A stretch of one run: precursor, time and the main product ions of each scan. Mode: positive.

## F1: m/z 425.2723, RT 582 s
425.2726	100
120.0801	12
199.0174	7
156.9846	6
304.2144	5
147.1169	4
377.2564	4
98.9794	4
192.9762	4
264.0079	4
356.1823	4
203.1354	4
272.2357	4
130.9936	4
222.0201	4
410.2779	4
137.9696	4
159.0775	4
175.1348	4
149.1248	4
211.0672	4
385.1501	4
95.0812	4
169.0051	4
283.2664	4
299.1634	4
166.0817	4
222.0797	4

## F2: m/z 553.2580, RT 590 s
553.2565	100
419.1775	7
419.1841	7
262.9748	6
279.1229	6
492.3990	5
497.2983	5
140.0907	5
519.3644	5
118.0800	5
95.0903	5
535.3358	5
136.0478	5
467.3032	4
335.0555	4
243.2266	4
433.9324	4
191.0273	4
216.8488	4
271.1671	4
386.8074	4
417.8494	4
199.1589	4
113.0988	4
119.0821	4
291.2469	4
334.2156	4
489.0437	4

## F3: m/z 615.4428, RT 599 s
615.4440	100
613.4292	37
598.4419	35
275.1854	24
316.1975	21
301.1289	16
117.0708	16
337.0959	16
206.9918	15
223.1738	15
465.0953	15
132.0131	14
226.0733	14
319.1202	14
540.1035	14
464.2298	14
553.0547	14
347.0623	14
175.1395	14
226.0425	14
242.8338	14
263.1199	13
107.0860	13
95.0815	13
167.1080	13
179.1369	13
187.1227	13
299.2529	13

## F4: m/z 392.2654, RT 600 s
136.0343	100
392.2650	62
374.2556	22
108.0408	19
154.0442	9
137.0378	8
110.0555	6
348.2774	5
138.0486	4

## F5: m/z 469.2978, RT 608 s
187.0247	100
469.2946	22
188.0279	15
205.0312	11
140.0591	8
305.2567	6
95.0842	6
275.9957	6
156.9714	6
327.1677	6
254.0706	6
284.9164	5
393.2320	5
423.2105	5
115.0318	5
217.0750	5
203.0500	5
235.1329	5
451.8024	5
142.9357	5
109.1151	4
132.9800	4
226.0123	4
228.0608	4
301.1173	4
330.2200	4
125.0563	4
146.0513	4

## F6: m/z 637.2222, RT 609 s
581.1661	100
525.1110	56
582.1687	43
637.2207	42
393.0350	42
336.9803	40
147.0971	18
469.0534	13
239.0164	11
526.1152	10
394.0371	9
583.1700	8
337.9810	5
635.4021	5
295.0683	5
527.1251	5
470.0572	4

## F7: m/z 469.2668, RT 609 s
187.0122	100
188.0155	32
469.2672	28
188.0453	12
210.8680	7
465.7914	7
273.0662	7
317.1043	7
301.1147	7
276.9424	6
332.1042	6
261.0764	6
374.7345	6
214.9078	6
417.1892	6
198.9778	5
233.0798	5
290.0875	5
341.2728	5
205.0638	5
186.9802	5
158.0561	5
354.1704	5
160.1067	5
205.0274	5
159.9911	5
211.0355	5
305.7854	5

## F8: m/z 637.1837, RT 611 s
581.1319	100
336.9596	41
393.0113	41
525.0793	38
637.1827	33
582.1342	32
526.0838	14
147.0886	11
469.0276	9
394.0148	7
583.1334	7
239.0000	6

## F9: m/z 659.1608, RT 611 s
659.1599	100
582.1248	4
583.1405	3
391.0953	2
581.1278	2
638.1744	2
637.1765	2
526.0840	1
365.1664	1
133.0603	1
224.9778	1
206.0744	1
392.0971	1
507.5207	1
393.0075	1
396.1515	1
584.1353	1
285.1286	1
349.1081	1
640.1938	1
286.0758	1
583.0432	1
285.9582	1
337.0356	1
313.2039	1
481.0629	1
147.0915	1
346.1418	1

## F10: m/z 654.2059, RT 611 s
581.1307	100
637.1810	60
582.1349	37
525.0787	28
393.0118	27
638.1855	21
336.9604	14
583.1351	11
469.0271	10
639.1816	9
147.0892	9
526.0831	9
394.0101	4
295.0522	4

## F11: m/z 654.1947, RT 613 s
581.1217	100
637.1729	81
582.1251	37
525.0697	34
638.1753	21
336.9537	20
393.0043	20
583.1293	10
526.0739	8
639.1752	8
238.9993	7
469.0186	5

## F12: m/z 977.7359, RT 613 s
659.1508	100
660.1526	44
637.1689	11
661.1533	11
581.1191	5
638.1771	4

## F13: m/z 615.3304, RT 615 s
615.3316	100
613.3144	36
597.3217	11
598.3342	10
335.1475	9
279.0951	7
235.0824	7
319.1488	7
337.1677	6
612.3043	5
280.0981	5
336.9535	5
195.0555	5
163.0757	4
333.1824	4
338.1612	4
336.1555	4
277.1517	4
220.1146	4
595.3044	4
214.8913	4
315.1703	3
320.1570	3
597.4617	3
278.0667	3
319.1964	3
73.0673	3
106.9717	3

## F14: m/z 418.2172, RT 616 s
136.0140	100
418.2179	56
133.9995	39
152.0057	37
400.2094	34
154.0218	30
218.0401	29
236.0484	24
278.0873	23
137.0184	23
331.1502	19
140.0388	18
109.0801	18
232.0558	18
179.9956	18
204.0275	15
247.1956	15
246.0625	14
250.0604	14
274.0909	14
316.1321	14
401.2164	14
109.0312	14
234.0661	13
273.1760	12
111.0997	12
135.0938	12
302.1146	11

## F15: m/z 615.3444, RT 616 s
615.3423	100
613.3287	39
235.0847	16
597.3394	13
335.1580	10
598.3401	8
336.1659	8
301.1613	8
337.1624	7
302.1634	7
497.2772	6
318.1605	6
319.1601	6
612.3120	5
315.1782	5
125.0277	5
140.0435	4
293.1156	4
179.0703	4
489.6693	4
599.3369	4
594.3047	4
535.1856	4
612.2626	4
186.0903	4
199.1415	4
443.2374	4
320.3581	4

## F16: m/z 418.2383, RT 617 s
136.0205	100
152.0141	31
418.2369	24
154.0294	20
400.2306	18
108.0304	16
260.0927	16
218.0503	13
232.0666	11
246.0780	10
264.0896	9
134.0053	9
236.0602	8
137.0233	8
121.0841	8
153.1045	8
204.0371	7
250.0735	7
278.1012	7
306.1245	6
180.0061	6
265.2162	6
149.1133	6
292.1177	6
110.0453	5
153.0177	5
247.2078	5
302.1363	5

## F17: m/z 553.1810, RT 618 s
553.1785	100
419.1259	19
331.1656	16
295.1602	14
420.1252	14
313.1629	11
301.1681	10
314.1699	7
510.1133	7
174.1112	6
210.0941	6
165.0988	6
173.0716	5
187.1478	5
246.9556	5
215.0262	5
229.0151	5
263.0907	5
301.0338	5
152.0071	5
193.1296	5
272.9006	5
273.9457	5
296.0849	5
329.2400	5
285.3088	5
474.1481	5
520.5994	5

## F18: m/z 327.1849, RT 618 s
327.1843	100
147.0997	20
325.1761	17
208.0766	14
153.1094	14
295.1531	14
197.0144	14
311.1227	14
165.0656	13
269.0659	13
109.0853	12
225.1841	12
156.1544	12
161.1110	12
185.9696	12
215.1194	12
107.0686	11
116.9695	11
125.0749	11
267.0321	11
97.9734	11
102.8507	11
158.0153	11
325.0815	11
135.1014	11
222.1580	11
263.1584	11
282.2385	11

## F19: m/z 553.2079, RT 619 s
553.2092	100
313.1786	21
331.1842	18
314.1814	12
295.1689	7
117.0636	7
420.1652	7
485.3140	7
131.9365	7
257.2223	7
287.1360	7
505.3203	6
272.1533	6
97.0578	6
259.1695	5
178.1853	5
219.0812	5
359.1869	5
155.8099	5
181.0838	5
296.1656	5
109.0923	5
274.1282	5
143.0730	5
149.0980	5
265.2007	5
417.1962	5
462.2974	5

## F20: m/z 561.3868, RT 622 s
561.3867	100
559.3771	26
311.2083	25
282.1649	18
302.2021	17
338.2216	15
337.2189	15
310.1943	15
281.1628	13
195.0235	12
301.1979	11
183.1139	11
275.1834	11
525.4440	11
323.2141	11
309.2732	11
176.1504	10
250.1469	10
559.2833	10
309.2021	10
97.0600	10
173.1244	10
377.2150	10
394.2583	10
403.3402	10
544.0174	10
171.1112	9
237.1724	9

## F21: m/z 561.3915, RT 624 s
561.3893	100
559.3706	22
311.2108	15
312.2219	10
281.1677	10
309.1916	10
421.3108	10
261.1602	9
337.2213	9
325.2419	9
462.2410	9
360.1278	9
419.3425	8
259.1340	8
288.1545	8
396.2959	8
413.3601	8
489.3207	8
138.1282	8
246.1499	8
265.2168	8
503.3538	8
147.1143	8
222.2157	8
264.8835	8
544.1876	8
213.0294	7
208.1431	7

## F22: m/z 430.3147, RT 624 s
120.0764	100
166.0809	67
121.0824	20
149.0571	12
135.9232	12
312.1909	11
137.1255	10
328.8021	10
131.0425	10
268.9883	9
151.9365	9
287.2341	8
172.1304	8
189.9998	8
283.7948	8
122.9834	8
93.0684	8
103.0505	8
348.1324	8
219.0095	8
299.1629	8
252.1234	8
326.2823	8
339.1968	8
144.9764	8
179.0068	8
188.9996	8
271.1573	8

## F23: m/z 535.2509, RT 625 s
535.2504	100
507.2575	12
461.2191	11
435.2430	10
447.2009	9
506.2180	7
436.2421	6
508.2592	6
448.2051	4
433.1868	4
462.2274	4
463.2703	4
342.8598	3
411.9304	3
275.1090	3
410.0768	3
238.8388	3
508.3266	3
119.0819	3
394.1972	3
163.9702	3
145.0984	3
244.0678	3
276.9286	3
289.0558	3
164.1154	3
368.0054	3
461.2531	3

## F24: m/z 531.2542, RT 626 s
119.0828	100
507.2528	47
461.2111	35
133.0576	32
435.2430	31
520.2291	27
140.0503	24
99.0286	23
447.2003	23
51.9241	22
335.2616	20
365.2189	20
120.0915	20
327.6586	20
401.1338	20
379.0530	19
392.1485	19
529.3440	19
163.0679	18
264.1203	18
340.8936	18
487.3788	18
188.1138	18
231.1996	18
163.1441	18
289.2316	18
320.2566	18
363.1894	18

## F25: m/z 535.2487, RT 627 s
535.2476	100
435.2344	18
447.1965	11
507.2029	10
507.2560	9
436.2310	9
434.2311	8
119.0764	7
433.1900	7
405.2312	7
365.1947	6
147.1136	6
508.2624	6
139.9876	5
462.2267	5
91.0502	5
382.2159	5
422.2600	5
153.1190	5
157.0822	5
228.1412	5
278.9523	5
451.3103	5
500.3296	5
255.1485	5
193.1877	5
206.0626	4
300.0113	4

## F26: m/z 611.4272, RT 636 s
611.4307	100
327.2264	89
609.4174	37
275.1270	32
335.2186	27
609.4844	26
337.2339	23
279.2305	23
335.2569	21
330.1754	19
151.1089	18
197.1584	18
307.2698	17
336.2198	17
231.1690	16
299.1602	16
318.2087	16
147.1221	15
319.2272	15
589.0885	15
331.1857	14
341.1523	14
192.1224	14
403.3295	14
453.2821	14
309.2940	14
407.0386	14
225.1611	13

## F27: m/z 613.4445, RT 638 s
613.4432	100
611.4290	58
335.2199	38
221.1145	20
333.2083	19
279.2334	17
330.1779	16
337.2350	14
597.4561	14
278.2080	14
515.3783	13
179.1468	13
608.8646	13
515.3061	12
281.2599	12
156.1139	12
332.1956	11
599.4331	11
95.0867	11
193.1298	11
382.0771	11
205.1613	10
160.8558	10
167.1559	10
179.0697	10
478.1914	10
361.2328	10
135.1131	10

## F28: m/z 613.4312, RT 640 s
613.4306	100
611.4127	65
195.0943	17
335.2169	13
317.2071	12
332.1950	10
321.2317	9
333.1918	9
318.2159	8
119.0885	8
148.0777	8
276.1419	8
95.0864	8
328.2218	8
95.0554	8
264.2376	8
279.2303	8
261.1417	8
595.4030	8
155.1060	7
177.1078	7
245.2211	7
318.2834	7
611.5065	7
301.1321	7
443.3317	7
488.3086	7
104.0047	7

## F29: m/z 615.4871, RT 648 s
615.4857	100
613.4704	63
337.2473	36
599.4918	15
600.4906	13
335.2306	12
595.4572	12
336.2443	11
343.2442	11
281.2599	11
156.1185	10
580.7032	10
334.7988	10
275.2576	10
129.1128	10
352.2273	9
147.0736	9
263.2518	9
277.2300	9
597.4621	9
613.2308	8
224.0546	8
444.6899	8
335.1607	8
254.9680	8
367.0413	8
166.1498	8
314.3069	8

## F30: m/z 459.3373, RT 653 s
165.0887	100
166.0906	17
205.1218	16
135.1151	12
175.1064	10
163.1056	9
149.0923	9
191.1003	8
414.3412	8
300.2699	7
177.0862	7
204.1126	7
343.2754	7
263.1090	7
327.1437	6
201.1635	6
203.1002	6
113.0906	6
245.1453	6
177.9932	6
187.1075	6
189.0856	6
232.1331	6
337.1855	6
413.3224	6
117.0715	6
137.0896	6
179.1093	6

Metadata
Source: Homo sapiens
MS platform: maXis
Preparation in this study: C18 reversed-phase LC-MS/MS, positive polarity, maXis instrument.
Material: stool
Method: C18 LC-MS/MS, positive mode, maXis
Clinical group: inflammatory bowel disease
Data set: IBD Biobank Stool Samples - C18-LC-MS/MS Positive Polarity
